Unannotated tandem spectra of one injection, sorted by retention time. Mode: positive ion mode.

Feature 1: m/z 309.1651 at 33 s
129.025 14
136.068 4
151.036 6
170.074 5
171.040 4
173.054 11
174.069 4
181.049 79
182.055 9
201.060 4
203.038 5
208.055 4
214.066 6
216.046 4
220.037 8
225.076 90
226.081 6
231.065 56
232.071 6
233.054 3
242.056 9
259.061 5
260.068 28
263.068 7
274.045 7
275.092 100
276.099 14
277.093 7

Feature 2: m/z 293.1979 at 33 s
81.069 9
84.079 18
88.067 7
94.068 7
95.086 6
101.026 8
102.091 32
111.092 8
123.115 14
129.101 9
131.047 7
136.074 8
144.065 7
145.048 77
147.043 24
149.071 7
150.050 7
162.074 8
163.037 7
164.087 12
194.080 8
195.115 8
200.074 10
202.106 100
203.114 27
211.086 7
228.113 7
290.084 7

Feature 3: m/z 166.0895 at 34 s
79.052 7
91.052 11
103.054 100
104.055 22
120.080 87
121.084 9
132.964 5
164.131 5

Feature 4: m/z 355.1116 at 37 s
107.050 3
117.035 12
135.043 24
145.029 13
163.039 100
164.042 12

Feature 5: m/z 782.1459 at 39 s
144.080 100
145.083 11
161.108 8
622.029 17

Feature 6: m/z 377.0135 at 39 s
94.067 6
112.079 6
113.962 7
115.959 9
133.970 13
144.086 6
172.088 23
173.091 7
179.050 5
188.873 6
200.083 8
215.128 9
216.078 18
219.087 6
223.047 7
236.123 5
243.087 100
244.087 12
247.932 7
283.120 7
299.035 5
331.143 6
333.142 6
335.159 11
337.203 8
353.191 5

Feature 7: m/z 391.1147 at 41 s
127.035 7
134.935 5
137.058 14
139.040 11
145.062 6
149.020 14
153.017 28
163.039 5
165.051 11
167.075 14
168.997 5
179.035 18
181.051 5
191.023 7
209.042 8
221.069 6
223.060 100
224.064 10
229.053 5
247.053 17
248.074 5
270.973 5
275.048 9
303.052 5
313.946 6
341.245 5

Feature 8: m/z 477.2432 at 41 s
84.080 95
144.080 100
206.119 85
255.137 88
283.164 92

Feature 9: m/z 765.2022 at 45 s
219.022 4
303.048 7
317.081 5
324.020 4
331.106 4
463.143 100
464.149 16
465.156 3
539.992 3
602.023 9
619.140 3
677.962 9
695.958 5
721.901 3
721.963 3
739.957 5

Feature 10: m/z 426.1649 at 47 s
150.063 20
165.016 23
173.115 27
175.035 20
200.070 21
254.082 78
255.080 26
258.072 20
259.078 20
260.089 25
267.082 25
272.088 50
273.102 50
284.088 23
285.100 57
286.110 27
302.103 34
390.138 53
408.142 100
413.068 22

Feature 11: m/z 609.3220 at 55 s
127.043 11
177.058 15
303.050 100
304.048 13
364.881 15
592.391 12

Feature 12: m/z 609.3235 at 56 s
303.051 100
304.055 11
592.386 3

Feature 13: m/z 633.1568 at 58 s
161.016 4
179.023 4
185.013 5
201.004 6
203.023 6
219.015 8
243.090 3
303.050 34
304.055 10
324.022 16
325.031 16
326.039 6
331.100 100
332.106 14
333.099 3
341.001 3
377.015 10
378.023 4
395.030 28
396.035 4
419.032 6
485.037 4
487.084 7
503.048 4
622.031 24
631.090 5

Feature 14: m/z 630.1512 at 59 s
85.027 4
161.010 6
177.007 5
185.012 4
185.042 4
201.005 7
203.022 9
219.018 20
237.030 9
245.023 3
303.050 100
304.053 19
324.022 13
325.029 11
331.037 4
331.100 72
332.107 7
347.060 4
365.081 8
377.016 20
395.029 23
401.018 5
419.034 17
445.042 5
486.050 4
487.075 3
503.047 9
521.056 11

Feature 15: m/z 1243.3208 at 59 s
303.051 12
331.101 4
633.142 100
634.146 32
635.147 5

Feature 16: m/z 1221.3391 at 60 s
303.050 100
304.053 17
465.102 13

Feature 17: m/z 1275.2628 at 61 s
239.008 3
303.056 7
363.037 8
391.981 4
416.995 7
443.002 5
452.994 5
467.016 4
501.023 5
503.019 9
504.023 4
517.028 10
519.024 100
520.026 16
521.029 13
633.143 13
649.115 5
656.004 5
656.992 4
657.929 6
658.005 83
659.004 34
660.014 12
661.015 5
665.072 35
666.087 12
667.069 6
967.141 3

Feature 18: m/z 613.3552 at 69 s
143.081 9
226.072 10
303.050 100
304.051 27
305.057 10
321.042 10
419.089 11
603.046 9

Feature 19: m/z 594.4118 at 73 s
129.071 5
134.074 6
140.109 6
147.117 8
149.098 5
161.133 11
173.135 9
255.209 47
256.213 14
273.224 7
277.001 6
377.013 5
435.278 18
436.232 5
436.291 9
547.356 11
574.370 7
575.396 5
576.387 100
577.390 36
578.402 9
594.405 16

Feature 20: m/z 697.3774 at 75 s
214.096 60
355.218 44
602.038 61
621.986 46
622.034 100
694.975 65

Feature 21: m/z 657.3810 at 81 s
290.486 58
602.025 100
654.347 70

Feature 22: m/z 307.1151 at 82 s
118.065 6
142.069 6
143.073 6
144.082 9
160.044 5
218.870 5
233.110 6
243.095 5
248.095 5
261.101 100
262.106 26
264.905 9

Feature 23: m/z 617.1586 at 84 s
219.019 8
237.029 10
287.054 7
308.027 22
309.040 39
321.215 8
331.102 100
332.102 32
339.216 13
353.181 13
355.199 7
379.033 9
393.965 21
395.965 13
413.985 8
415.979 7
455.990 8
471.090 9
477.989 23
539.999 53
558.021 20

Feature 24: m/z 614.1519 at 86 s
85.023 11
128.092 12
129.054 11
219.017 12
287.056 56
288.054 18
303.056 24
308.028 24
309.042 31
331.100 100
361.006 11
361.035 22
471.083 18

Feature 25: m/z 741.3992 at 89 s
132.985 84
200.097 83
339.217 100
459.139 91

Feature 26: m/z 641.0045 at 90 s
136.077 4
313.210 4
456.002 5
478.968 4
518.013 7
537.998 6
540.000 4
542.012 5
562.012 5
582.008 13
602.021 100
603.031 9
617.973 4
637.971 4

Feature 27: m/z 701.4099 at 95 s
181.050 16
447.521 17
533.150 15
539.985 19
602.013 20
622.029 27
643.952 20
644.009 100
698.367 19

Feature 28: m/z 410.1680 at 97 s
152.977 12
242.084 31
243.086 12
254.081 37
255.089 13
259.096 12
267.093 12
272.049 11
272.095 54
273.100 33
284.090 11
285.098 94
286.102 11
317.196 13
321.204 14
339.218 38
357.230 21
374.140 32
375.144 33
392.151 100
393.151 40
407.191 11

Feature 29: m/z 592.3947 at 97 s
91.038 4
112.073 17
140.106 9
157.099 8
251.176 6
253.197 16
255.211 18
281.087 3
395.306 3
436.285 5
537.275 3
574.372 41
575.376 22
576.388 100
577.395 34

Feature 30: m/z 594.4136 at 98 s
112.074 11
255.209 5
574.373 10
575.381 4
576.389 100
577.392 42
578.393 9

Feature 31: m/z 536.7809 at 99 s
84.080 4
85.028 4
97.025 6
112.076 42
113.082 7
121.101 4
124.109 7
127.036 6
131.083 5
133.047 5
145.047 8
149.099 5
159.121 3
163.109 4
253.194 4
255.212 7
329.102 4
414.336 22
415.341 8
456.201 5
461.749 3
462.247 4
479.137 7
526.742 5
527.763 100
528.268 49
528.764 18
529.278 4

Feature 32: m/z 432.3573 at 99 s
112.074 26
124.110 3
149.101 4
161.131 4
255.210 8
273.222 5
414.338 100
415.341 24
416.343 5

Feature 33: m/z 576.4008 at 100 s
112.076 100
124.110 22
125.063 21
149.093 20
161.133 27
255.211 44
289.005 35
313.004 44
337.204 30
339.223 44
359.705 21
396.682 23
414.333 41

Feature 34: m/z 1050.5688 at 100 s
145.050 4
576.387 4
1032.532 100
1033.536 53
1034.549 16
1048.537 5

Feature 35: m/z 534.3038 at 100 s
84.080 5
85.030 3
97.029 3
112.075 41
115.037 5
124.110 8
127.041 3
131.084 4
133.048 5
145.049 10
149.097 3
161.130 8
163.060 5
253.196 3
255.212 4
271.208 3
414.336 31
415.349 18
430.332 4
456.699 4
457.211 4
479.134 7
527.247 3
527.688 4
527.763 100
528.213 3
528.268 44
528.766 12

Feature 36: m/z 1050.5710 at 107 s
576.373 4
622.028 8
1032.341 4
1032.405 7
1032.537 100
1033.547 58
1034.546 15
1035.537 7
1048.524 4

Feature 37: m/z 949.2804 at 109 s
97.025 5
149.021 4
167.031 4
181.044 4
207.067 34
208.069 6
275.091 8
289.073 4
303.050 100
304.052 6
321.094 15
335.060 4
339.121 4
359.071 4
447.098 5
465.097 5
479.096 5
507.090 20
508.080 8
537.106 5
603.123 12
604.126 8
604.182 4
639.086 4
639.140 6
640.126 10
789.963 4

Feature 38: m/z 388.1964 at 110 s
105.066 7
117.060 4
121.061 8
126.091 4
133.064 54
134.070 5
137.067 9
139.037 4
151.049 5
163.050 6
163.075 7
173.059 9
179.072 6
191.069 100
192.075 10
203.075 4
208.098 6
216.079 4
218.985 3
221.092 5
239.096 3
250.114 4
258.822 4
263.053 4
327.143 4
353.149 16
370.175 7
371.165 8

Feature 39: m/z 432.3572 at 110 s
84.082 3
112.074 8
121.097 4
135.116 5
140.106 3
147.119 5
151.111 5
161.130 46
162.130 4
173.130 4
231.063 6
255.210 29
256.211 6
273.220 88
274.222 11
385.306 6
414.337 100
415.340 41
416.340 7

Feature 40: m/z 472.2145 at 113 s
93.072 7
162.969 5
166.099 7
168.089 7
178.097 78
184.106 9
196.107 100
197.112 5
231.029 6
233.998 6
338.208 5
381.022 5
453.542 6
472.214 17

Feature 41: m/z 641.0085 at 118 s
84.078 5
182.072 5
248.975 6
393.987 5
455.990 16
457.972 5
462.775 5
521.985 6
538.025 5
540.014 10
541.996 6
562.013 7
582.018 9
601.954 8
602.023 100
603.022 17
619.963 7
637.964 8

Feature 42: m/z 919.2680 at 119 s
145.023 4
167.035 12
177.055 50
178.059 5
227.069 3
245.079 7
291.086 17
292.091 5
303.000 4
303.050 100
304.052 20
309.092 4

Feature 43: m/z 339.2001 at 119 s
93.071 4
109.096 3
136.075 80
137.078 7
155.001 3
164.070 100
165.070 7
178.967 3
182.080 12
227.124 3
335.175 3
337.196 4

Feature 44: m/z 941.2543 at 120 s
177.057 22
203.026 11
218.995 10
259.185 10
331.105 13
493.138 13
622.030 12
625.022 11
639.195 100
640.190 25
699.746 10

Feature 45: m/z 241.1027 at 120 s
95.084 5
154.065 50
179.059 5
181.076 71
182.078 14
199.086 100
200.090 8
227.083 9

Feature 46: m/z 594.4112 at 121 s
159.117 3
161.132 11
255.210 59
256.215 11
273.215 7
283.240 3
435.274 23
436.278 5
547.362 5
576.310 4
576.390 100
577.393 35
578.396 6
594.403 20

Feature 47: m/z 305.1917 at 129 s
96.044 5
108.083 10
110.094 5
120.084 8
121.084 5
124.072 13
138.093 23
162.091 4
166.086 11
172.114 6
180.102 100
181.104 14
184.954 5
191.090 5
217.169 5
218.120 4
221.043 4
245.165 11
263.906 5

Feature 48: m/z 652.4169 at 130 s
100.074 5
105.070 4
121.061 4
145.049 4
147.079 3
156.104 4
161.130 8
165.089 6
173.133 3
178.124 4
179.105 14
255.211 51
256.214 8
273.190 3
273.221 6
435.280 15
436.271 5
545.350 25
546.356 9
574.372 21
575.376 5
592.387 100
593.388 36
594.392 8
622.034 3
634.397 13
635.395 5
652.408 63

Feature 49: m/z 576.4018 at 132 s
114.090 26
124.111 12
133.100 18
143.080 10
149.056 10
161.121 10
173.131 12
189.120 10
211.149 10
253.194 100
254.194 13
255.212 10
271.204 27
273.215 10
305.092 11
337.208 27
339.220 15
437.212 11
554.854 10
558.380 37
559.373 11
560.385 11

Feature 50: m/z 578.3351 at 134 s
86.096 11
136.071 18
155.070 16
160.121 14
161.130 18
173.077 13
185.139 12
217.106 17
243.133 11
253.191 31
255.209 51
256.217 10
261.128 18
273.222 11
305.153 17
327.137 14
336.871 10
339.226 10
341.163 10
349.179 16
355.211 10
371.175 13
393.213 13
437.230 19
438.240 13
530.203 12
560.406 16
576.391 100

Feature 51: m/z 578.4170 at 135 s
91.035 4
97.028 4
114.090 13
124.111 5
126.126 5
135.115 3
145.047 3
145.099 3
147.115 10
151.114 5
159.116 5
161.131 32
162.134 5
173.133 9
227.179 4
255.210 100
256.213 23
273.222 19
274.226 5
349.181 3
435.271 16
436.283 6
560.394 48
561.399 22
562.392 4
576.396 9

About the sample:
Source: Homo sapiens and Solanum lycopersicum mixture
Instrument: maXis
Preparation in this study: Extraction in 70/30 MeOH/water, Oasis HLB SPE, resuspension with amitriptyline internal standard. UHPLC on Kinetex C18 or C18 polar columns, Maxis II qTOF, positive mode, triplicate injections.
Extract: 70/30 methanol/water, SPE Oasis HLB
Serum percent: 0
Material: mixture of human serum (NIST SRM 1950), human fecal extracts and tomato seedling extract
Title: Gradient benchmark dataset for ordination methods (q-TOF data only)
